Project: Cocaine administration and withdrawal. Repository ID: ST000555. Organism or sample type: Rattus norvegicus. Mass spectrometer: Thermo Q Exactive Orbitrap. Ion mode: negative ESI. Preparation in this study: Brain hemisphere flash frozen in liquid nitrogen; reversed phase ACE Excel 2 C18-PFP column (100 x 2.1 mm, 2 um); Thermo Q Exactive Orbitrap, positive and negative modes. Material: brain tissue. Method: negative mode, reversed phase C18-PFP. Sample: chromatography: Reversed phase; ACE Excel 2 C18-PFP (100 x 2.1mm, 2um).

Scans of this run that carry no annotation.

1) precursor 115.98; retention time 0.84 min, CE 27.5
m/z	116.07
rel_int	100

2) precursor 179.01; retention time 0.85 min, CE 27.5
m/z	135.08	135.98	137.02	143.00	161.03	178.93
rel_int	2	31	2	1	2	100

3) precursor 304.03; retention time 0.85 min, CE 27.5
m/z	148.92	222.07	224.01	225.08	259.92
rel_int	4	6	100	8	4

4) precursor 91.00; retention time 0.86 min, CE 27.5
m/z	58.95	70.97	88.99	91.04
rel_int	7	9	5	100

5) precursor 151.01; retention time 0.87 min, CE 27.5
m/z	73.98	107.93	109.00	150.94
rel_int	1	8	1	100

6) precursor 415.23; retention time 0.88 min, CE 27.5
m/z	142.93	160.92	178.96	219.01	221.04	235.05	253.04	261.97	262.86	280.79
rel_int	18	17	81	6	10	14	41	100	12	4

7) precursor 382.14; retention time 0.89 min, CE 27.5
m/z	115.03	133.98	205.94	207.13	230.03	232.09	250.06	266.15	363.92
rel_int	4	11	100	8	5	4	33	19	6

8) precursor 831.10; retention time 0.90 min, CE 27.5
m/z	415.16
rel_int	100

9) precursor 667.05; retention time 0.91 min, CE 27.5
m/z	340.93	342.07	383.17	424.59	442.82	485.08	503.06	504.08	586.93	588.22
rel_int	52	20	16	7	13	17	100	46	11	11

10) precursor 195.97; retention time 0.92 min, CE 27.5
m/z	134.06	134.97	151.99	178.96
rel_int	9	38	60	100

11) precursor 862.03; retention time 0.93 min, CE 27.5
m/z	323.19	341.03	424.92	442.96	503.09	545.20	587.17	605.07	646.98	665.03
rel_int	4	13	5	4	33	8	14	10	6	100

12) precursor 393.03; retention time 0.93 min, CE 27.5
m/z	195.97
rel_int	100
